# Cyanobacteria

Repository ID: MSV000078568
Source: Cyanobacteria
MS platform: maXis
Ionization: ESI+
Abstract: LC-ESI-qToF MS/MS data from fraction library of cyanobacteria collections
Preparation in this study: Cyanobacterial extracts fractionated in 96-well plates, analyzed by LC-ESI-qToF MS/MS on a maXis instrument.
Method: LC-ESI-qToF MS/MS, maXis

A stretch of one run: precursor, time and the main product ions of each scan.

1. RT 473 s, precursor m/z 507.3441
strong (>30%): 507.345
medium (5-30%): 107.085 113.058 158.965 159.036 173.135 219.098 220.935 231.101 238.087 334.132 335.268 343.286 357.171 380.348 384.154 421.260 437.263 440.144 458.235 463.323 469.336 480.697 488.751 504.318 505.314
weak (<5%): 371.175 505.277

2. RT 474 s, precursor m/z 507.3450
strong (>30%): 507.343
medium (5-30%): 370.346
weak (<5%): 131.086 192.156 213.178 215.182 261.130 269.236 287.055 288.919 305.908 306.902 341.242 360.318 366.693 392.389 416.848 425.807 437.221 438.062 444.358 445.240 447.245 457.685 464.313 465.347 467.359 469.332 474.234 505.311

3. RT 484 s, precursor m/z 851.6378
strong (>30%): 353.264 521.359 522.365
medium (5-30%): 208.089 226.959 256.902 293.024 350.138 350.935 351.254 353.139 353.208 354.202 354.270 355.209 356.904 369.182 379.933 385.098 395.319 395.368 422.188 424.888 441.883 461.821 490.455 520.191 523.376 562.376 578.950 635.834 675.960 733.313 803.495 831.417 850.080

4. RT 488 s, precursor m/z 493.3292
strong (>30%): 383.291 493.325
medium (5-30%): 94.067 115.052 147.110 149.128 157.104 159.116 183.116 223.170 225.062 239.154 281.168 288.931 292.915 293.222 296.119 301.272 304.205 315.294 323.196 363.262 383.343 384.290 401.302 405.275 419.135 423.293 425.126 428.996 442.716 443.122 455.296 457.260 488.342 491.787

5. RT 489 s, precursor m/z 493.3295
strong (>30%): 493.328
medium (5-30%): 107.085 135.116 158.111 161.130 163.107 179.138 203.144 231.174 363.265 365.286 383.296 384.302 423.284
weak (<5%): 106.074 143.104 151.112 155.201 162.135 173.098 183.148 189.130 189.165 201.169 238.899 239.183 241.196 249.007 255.176 265.195 306.120 366.290 394.699 398.083 435.517 456.286

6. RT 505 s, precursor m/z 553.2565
strong (>30%): 553.257
medium (5-30%): 299.193 551.365
weak (<5%): 161.136 169.097 212.113 213.080 271.317 283.238 296.030 311.191 321.985 325.203 327.159 328.203 336.126 384.295 390.315 402.112 403.187 404.102 419.185 451.745 478.244 478.332 485.132 487.344 488.373 495.236 496.251 517.005 518.509 537.007 550.597 551.230 551.400

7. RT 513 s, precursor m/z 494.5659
strong (>30%): 494.564
medium (5-30%): 147.078 160.989 182.105 186.134 202.103 215.086 226.955 272.130 288.917 308.864 352.264 356.915 357.031 362.918 376.878 409.018 421.350 438.304 447.262 491.531 492.233
weak (<5%): 133.069 378.859 385.193 413.373 482.077

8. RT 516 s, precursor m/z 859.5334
strong (>30%): 859.530
medium (5-30%): 109.106 135.110 137.132 226.960 243.940 263.089 299.210 300.133 315.040 315.111 316.144 318.143 325.116 363.283 371.228 400.229 405.252 430.907 495.569 601.267 632.617 650.426 661.401 677.747 681.348 698.794 701.447 755.803 767.877 781.238 783.938 810.501 825.522 826.518 842.386

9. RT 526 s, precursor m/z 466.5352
strong (>30%): 466.533
weak (<5%): 135.054 166.087 176.056 185.006 187.067 191.112 197.065 234.261 262.918 273.261 275.903 294.218 330.924 357.148 393.174 399.201 401.154 419.167 423.162 431.332 437.292 464.459

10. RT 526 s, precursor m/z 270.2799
strong (>30%): 270.280
medium (5-30%): 140.974 155.082 168.099 205.202 211.100 237.148

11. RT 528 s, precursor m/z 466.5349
strong (>30%): 466.532
medium (5-30%): 253.985 275.140
weak (<5%): 295.195 310.153 329.232 401.297 404.231 406.148 450.379

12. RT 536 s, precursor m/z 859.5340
strong (>30%): 859.532
medium (5-30%): 233.079 263.094 371.149 387.135 701.434 825.529 827.503
weak (<5%): 135.079 173.059 189.062 226.957 236.194 245.188 261.066 268.117 311.152 315.117 323.161 326.910 341.173 369.162 372.147 385.161 387.179 389.166 672.423 702.434 727.461 755.491 756.487 809.501 811.470 826.525 828.501 842.531

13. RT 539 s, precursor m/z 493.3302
strong (>30%): 288.923 421.278 493.331
medium (5-30%): 208.112 222.915 242.282 270.309 287.275 289.076 292.916 338.886 419.213 435.290 436.285 436.320 446.977 491.318

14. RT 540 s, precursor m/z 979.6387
strong (>30%): 509.304 510.307
medium (5-30%): 158.966 226.950 424.901 477.152 507.375 508.106 509.240 509.570 510.375 511.297 512.320 537.276 674.803 979.636
weak (<5%): 172.123 297.014 301.208 311.926 366.900 407.153 414.208 430.949 494.334 510.505 511.355 526.489 610.266 851.614

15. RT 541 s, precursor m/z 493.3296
strong (>30%): 113.134 174.920 200.948 201.165 221.079 226.956 242.287 354.835 378.740 381.223 422.487 432.148 440.280 441.277 463.277 491.294 493.324
medium (5-30%): 288.918 422.254 437.296

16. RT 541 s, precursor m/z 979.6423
strong (>30%): 509.301 510.311
medium (5-30%): 128.958 184.082 223.126 289.143 309.165 310.893 343.172 407.125 414.325 511.307 511.427 513.333 515.210 586.875 650.980 802.813 809.674 901.699 952.318 979.637
weak (<5%): 226.949 512.305

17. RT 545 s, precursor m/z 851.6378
strong (>30%): 381.296 382.299
medium (5-30%): 105.072 172.115 226.947 248.788 270.177 297.216 331.840 337.100 362.945 382.443 383.327 383.728 421.279 493.324 494.323 511.350 580.430 641.154 645.855 699.412 770.481 807.985 822.596 826.465 833.489 851.631

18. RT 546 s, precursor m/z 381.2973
strong (>30%): 381.298
medium (5-30%): 104.917 109.102 110.102 131.093 133.106 147.944 195.116 212.998 226.968 239.240 337.850
weak (<5%): 100.075 109.117 135.051 169.091 187.148 197.216 292.149 313.202 319.222 362.286 363.343

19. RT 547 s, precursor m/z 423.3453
strong (>30%): 423.343
medium (5-30%): 115.060 164.115 183.213 231.216 249.187 263.845 288.919 299.240 385.172 406.269 407.787

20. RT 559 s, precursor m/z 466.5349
strong (>30%): 466.535
weak (<5%): 158.960 181.005 185.128 195.155 211.146 222.154 226.941 240.285 242.285 243.292 249.256 277.243 332.824 341.227 367.437 412.293 429.103 457.294 464.363

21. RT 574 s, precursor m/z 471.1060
strong (>30%): 471.105
medium (5-30%): 116.054 172.116 468.538
weak (<5%): 95.085 117.056 128.145 128.168 129.143 130.074 173.114 226.951 241.248 259.207 265.110 268.020 269.017 271.018 286.034 288.033 296.211 325.070 362.922 365.737 379.002 381.167 408.181 414.401 415.053 457.081 467.539 467.780 468.357 468.689 469.306 469.545

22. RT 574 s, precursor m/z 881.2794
strong (>30%): 471.103 472.106 473.102
medium (5-30%): 172.115 226.950 268.027 474.105 475.099
weak (<5%): 116.053 128.141 173.119 268.958 270.023 271.035 272.110 286.049 362.933 403.054 471.252 472.731 473.203 476.101 788.920 816.226

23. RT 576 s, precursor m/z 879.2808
strong (>30%): 471.104 472.107 473.101
medium (5-30%): 172.114 226.952 474.102
weak (<5%): 116.050 261.101 265.967 286.035 320.856 475.100 476.103 669.846

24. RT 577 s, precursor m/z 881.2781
strong (>30%): 471.105 472.106 473.103
medium (5-30%): 116.053 172.114 268.033 286.042 288.029 474.103 475.101 477.104
weak (<5%): 128.141 173.117 174.108 177.128 226.947 242.918 266.120 269.965 270.024 294.934 362.922 381.296 395.218 397.155 419.286 459.220 469.716 470.523 471.292 473.013 473.226 476.106 571.823 727.473 856.785

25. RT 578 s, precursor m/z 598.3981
strong (>30%): 598.398
medium (5-30%): 226.949 235.124 241.163 254.141 257.247 289.977 304.244 308.903 313.294 333.166 385.357 402.812 430.914 461.270 464.889 505.206 555.808 564.844 566.908 569.346 581.425 587.420 588.399 595.309 595.916 596.425
weak (<5%): 158.967 304.129 414.761 497.134 498.904 583.596 587.931 595.375 596.320

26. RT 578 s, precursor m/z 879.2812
strong (>30%): 471.107 473.104
medium (5-30%): 172.115 226.951 286.038 472.108 474.106 475.107 551.409 693.302
weak (<5%): 116.054 128.146 173.118 208.078 219.148 260.938 267.095 268.016 287.036 391.090 405.184 407.282 417.910 421.229 440.705 466.552 472.970 474.712 477.091 553.403 572.147 608.886 736.903 745.785 829.383 835.308

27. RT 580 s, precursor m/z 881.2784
strong (>30%): 471.104 472.106 473.105
medium (5-30%): 128.141 158.961 172.119 175.115 203.101 215.037 226.949 288.041 301.203 310.830 357.092 419.111 436.973 437.356 442.871 471.317 474.103 475.095 475.280 476.105 492.896 502.086 506.851 531.446 542.891 551.412 553.403 637.779 665.179 731.779 734.317 799.248 879.603

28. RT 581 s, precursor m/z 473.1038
strong (>30%): 172.115 471.104 473.103
medium (5-30%): 116.053 128.150 166.036 173.118 205.128 253.117 287.032 288.859 313.269 406.322 427.723 471.166 471.355
weak (<5%): 200.948 268.029 270.017 395.172 468.923

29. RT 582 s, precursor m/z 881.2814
strong (>30%): 471.105 472.107 473.101
medium (5-30%): 116.051 122.952 158.967 172.115 173.118 174.026 226.961 268.031 272.016 284.925 286.048 287.042 288.032 288.920 289.035 306.898 346.798 366.861 369.133 420.138 469.867 470.795 474.100 475.096 477.104 481.107 498.906 575.278 592.824 637.818 791.237 827.571 856.539

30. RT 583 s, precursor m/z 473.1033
strong (>30%): 172.117 471.106 473.099
medium (5-30%): 116.055 172.146 173.123 174.112 184.889 206.092 219.999 226.947 238.145 261.065 406.365 453.364
weak (<5%): 471.326 471.421

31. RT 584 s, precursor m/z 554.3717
strong (>30%): 554.372
medium (5-30%): 105.072 159.033 199.143 210.109 233.138 268.289 363.100 384.899 399.295 401.302 402.303 472.887 480.343 501.536 525.930 527.982 537.025 543.880 546.778 551.287 551.332 551.403 551.635 552.410 552.746
weak (<5%): 218.194 226.951 254.150 265.153 275.004 386.169 400.840 417.234 442.824 471.101

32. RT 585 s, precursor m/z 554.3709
strong (>30%): 554.370
medium (5-30%): 133.086 226.938 298.195 364.209 401.304 417.251 435.198 508.847 543.879 551.896 552.337
weak (<5%): 137.064 144.072 147.076 156.138 251.167 268.969 277.161 332.835 352.896 385.357 394.202 417.734 420.885 439.360 451.901 460.360 503.826 508.896 519.983 525.292 535.496 537.017 542.496 543.397

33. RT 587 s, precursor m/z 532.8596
strong (>30%): 532.861
medium (5-30%): 175.141 192.062 220.940 226.956 230.926 254.144 276.158 284.136 301.079 315.832 330.233 330.906 362.918 395.831 407.101 419.258 430.908 445.354 451.829 465.213 465.378 468.781 517.340 517.399 529.363 530.478 530.799 530.894

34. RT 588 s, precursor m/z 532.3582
strong (>30%): 532.358
medium (5-30%): 226.952 465.214 529.375 529.561 530.533
weak (<5%): 188.105 232.134 236.058 276.151 308.881 320.183 380.286 386.721 394.885 395.229 395.736 424.313 430.956 443.298 444.359 445.325 451.334 451.786 466.226 491.249 501.144 510.342 521.363 522.377 530.384

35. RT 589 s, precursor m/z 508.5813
strong (>30%): 508.581
medium (5-30%): 152.117 168.097 172.112 226.946 241.277 295.178 306.891 371.151 397.238 410.477 414.770 439.154 453.781 465.326 471.100 486.325 492.551 499.355 505.802 506.597

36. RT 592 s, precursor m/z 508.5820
strong (>30%): 508.579
medium (5-30%): 210.112 226.948 259.793 286.034 306.886 320.856 373.204 380.103 439.139 460.414 471.123 485.982 506.562

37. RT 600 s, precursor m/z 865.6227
strong (>30%): 865.618
medium (5-30%): 133.106 175.120 226.954 227.127 238.905 252.895 277.157 279.129 280.807 292.949 320.869 362.930 456.842 524.813 590.815 630.430 640.722 677.549 863.368

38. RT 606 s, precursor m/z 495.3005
strong (>30%): 495.300
weak (<5%): 177.119 226.951 239.142 272.331 288.912 336.176 362.925 371.948 386.075 407.011 425.125 430.909 441.803 453.369 454.871 478.478 492.552 493.254 493.365 493.553

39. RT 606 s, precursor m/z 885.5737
strong (>30%): 413.266 495.298
medium (5-30%): 410.471 414.270 494.566 495.369 495.568 496.301 497.299 885.572
weak (<5%): 174.107 200.945 226.949 227.271 258.160 294.942 324.887 398.210 407.236 409.775 411.307 411.485 412.473 415.275 466.550 494.474 495.191 495.435 500.916 513.322 524.812 536.313 592.819 695.246 803.798 821.606

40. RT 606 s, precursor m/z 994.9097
strong (>30%): 522.595 523.601
medium (5-30%): 226.953 233.117 245.141 414.263 439.305 447.901 495.308 520.584 521.417 521.555 524.604 633.201 677.233 851.321 942.764 994.915
weak (<5%): 270.321 301.175 361.197 427.299 473.326 510.872 518.377 520.390 520.555 524.489 525.618 546.391 605.539 797.799 812.932 894.277 912.655
